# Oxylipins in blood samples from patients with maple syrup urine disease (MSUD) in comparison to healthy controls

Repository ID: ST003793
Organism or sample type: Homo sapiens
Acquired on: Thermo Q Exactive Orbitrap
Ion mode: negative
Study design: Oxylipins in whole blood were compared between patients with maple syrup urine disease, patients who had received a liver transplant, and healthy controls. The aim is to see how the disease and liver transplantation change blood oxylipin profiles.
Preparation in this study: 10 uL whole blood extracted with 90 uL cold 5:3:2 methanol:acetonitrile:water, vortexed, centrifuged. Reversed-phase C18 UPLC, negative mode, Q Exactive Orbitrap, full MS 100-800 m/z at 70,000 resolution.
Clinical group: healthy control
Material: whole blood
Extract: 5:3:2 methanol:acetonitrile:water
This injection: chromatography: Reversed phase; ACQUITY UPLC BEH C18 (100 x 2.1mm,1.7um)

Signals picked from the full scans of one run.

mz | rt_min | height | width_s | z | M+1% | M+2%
678.399 | 5.72 | 2.8e5 | 3 | 1 | 38 | 9
447.348 | 5.72 | 1.9e5 | 7 | 1 | 29 | -
725.389 | 5.72 | 1.7e5 | 3 | 1 | 40 | 11
493.390 | 5.72 | 1.7e5 | 4 | 1 | 31 | -
567.463 | 5.72 | 1.1e5 | 4 | 1 | 42 | -
792.544 | 5.72 | 8.2e4 | 2 | 1 | 42 | -
519.405 | 5.72 | 6.0e4 | 11 | 1 | 39 | -
618.414 | 5.73 | 1.4e5 | 3 | 1 | 35 | 10
108.995 | 5.73 | 1.1e5 | 5 | - | - | -
550.351 | 5.73 | 8.1e4 | 4 | 1 | 31 | -
423.348 | 5.73 | 5.9e4 | 7 | 1 | 28 | -
407.317 | 5.74 | 1.2e5 | 3 | 1 | 29 | -
313.239 | 5.74 | 9.8e4 | 3 | 1 | 20 | -
690.399 | 5.75 | 1.1e5 | 3 | 1 | 41 | 26
449.364 | 5.75 | 8.6e4 | 7 | 1 | 37 | -
508.304 | 5.76 | 1.1e5 | 3 | 1 | 23 | -
473.364 | 5.76 | 6.0e4 | 6 | 1 | 33 | -
363.275 | 5.77 | 5.3e5 | 3 | 1 | 20 | -
331.264 | 5.77 | 3.7e5 | 3 | 1 | 25 | -
535.304 | 5.77 | 6.5e4 | 3 | 1 | 31 | -
511.473 | 5.78 | 9.4e4 | 2 | 1 | 37 | -
301.238 | 5.78 | 8.0e4 | 3 | 1 | 17 | -
798.529 | 5.79 | 4.7e5 | 4 | 1 | 45 | -
796.514 | 5.79 | 3.0e5 | 7 | 1 | 50 | -
437.267 | 5.79 | 2.6e5 | 4 | 1 | 24 | 4
389.291 | 5.79 | 2.6e5 | 3 | 1 | 23 | -
425.364 | 5.79 | 1.1e5 | 3 | 1 | 27 | -
774.527 | 5.79 | 1.1e5 | 9 | 1 | 38 | 18
327.254 | 5.79 | 8.8e4 | 3 | 1 | 17 | -
573.453 | 5.79 | 8.8e4 | 7 | 1 | 36 | -
580.325 | 5.79 | 6.8e4 | 3 | 1 | 26 | -
595.495 | 5.80 | 5.2e5 | 3 | 1 | 41 | 9
754.503 | 5.80 | 1.3e5 | 5 | 1 | 50 | -
495.406 | 5.80 | 1.1e5 | 3 | 1 | 33 | -
780.519 | 5.80 | 8.4e4 | 5 | 1 | 48 | -
756.518 | 5.82 | 1.2e5 | 7 | 1 | 43 | -
307.264 | 5.82 | 8.6e4 | 3 | 1 | 19 | -
269.249 | 5.83 | 1.9e5 | 3 | 1 | 19 | -
575.468 | 5.83 | 8.7e4 | 4 | 1 | 40 | -
732.519 | 5.84 | 1.2e5 | 4 | 1 | 43 | 12
730.503 | 5.84 | 1.2e5 | 7 | 1 | 39 | -
758.534 | 5.84 | 8.4e4 | 4 | 1 | 42 | -
782.534 | 5.87 | 1.2e5 | 5 | 1 | 50 | 21
391.307 | 5.88 | 4.0e5 | 3 | 1 | 26 | 4
116.927 | 5.88 | 9.8e4 | 2 | - | - | -
309.280 | 5.88 | 8.3e4 | 3 | 1 | 20 | -
567.536 | 5.88 | 8.2e4 | 2 | 1 | 41 | 10
605.406 | 5.88 | 7.5e4 | 2 | 1 | 37 | 8
329.270 | 5.88 | 7.1e4 | 2 | 1 | 20 | -
557.458 | 5.89 | 1.0e5 | 3 | 1 | 37 | -
594.341 | 5.89 | 6.7e4 | 3 | 1 | 32 | 8
719.535 | 5.90 | 2.5e5 | 2 | 1 | 42 | 9
745.551 | 5.90 | 2.2e5 | 2 | 1 | 46 | -
409.311 | 5.90 | 1.7e5 | 2 | 1 | 28 | 5
703.456 | 5.92 | 6.2e4 | 5 | 1 | 48 | 10
747.566 | 5.95 | 1.7e5 | 3 | 1 | 42 | 11
740.524 | 5.95 | 6.4e4 | 2 | 1 | 41 | -
714.508 | 5.95 | 6.0e4 | 3 | 1 | 43 | -
742.540 | 5.99 | 7.3e4 | 3 | 1 | 51 | -
716.524 | 6.00 | 1.5e5 | 3 | 1 | 48 | 12
750.545 | 6.01 | 1.2e5 | 3 | 1 | 51 | 16
687.461 | 6.11 | 6.4e4 | 8 | 1 | 42 | -
115.919 | 6.15 | 1.3e5 | 13 | - | - | -
116.927 | 6.19 | 7.9e4 | 5 | - | - | -
695.466 | 6.24 | 2.0e5 | 3 | 1 | 42 | -
115.919 | 6.24 | 1.2e5 | 4 | - | - | -
697.482 | 6.25 | 2.2e5 | 3 | 1 | 43 | -
116.927 | 6.26 | 7.5e4 | 3 | - | - | -
723.498 | 6.30 | 1.6e5 | 3 | 1 | 46 | -
115.919 | 6.30 | 1.2e5 | 6 | - | - | -
699.497 | 6.31 | 2.9e5 | 4 | 1 | 47 | -
116.927 | 6.31 | 7.6e4 | 4 | - | - | -
701.513 | 6.38 | 1.8e5 | 4 | 1 | 41 | 11
115.919 | 6.39 | 1.3e5 | 4 | - | - | -
760.514 | 6.40 | 7.3e4 | 5 | 1 | 52 | -
786.529 | 6.42 | 3.3e5 | 5 | 1 | 47 | -
788.545 | 6.50 | 5.5e5 | 4 | 1 | 45 | 13
115.919 | 6.67 | 1.5e5 | 15 | - | - | -
115.919 | 6.70 | 1.6e5 | 5 | - | - | -
112.984 | 6.98 | 8.4e4 | 2 | - | - | -
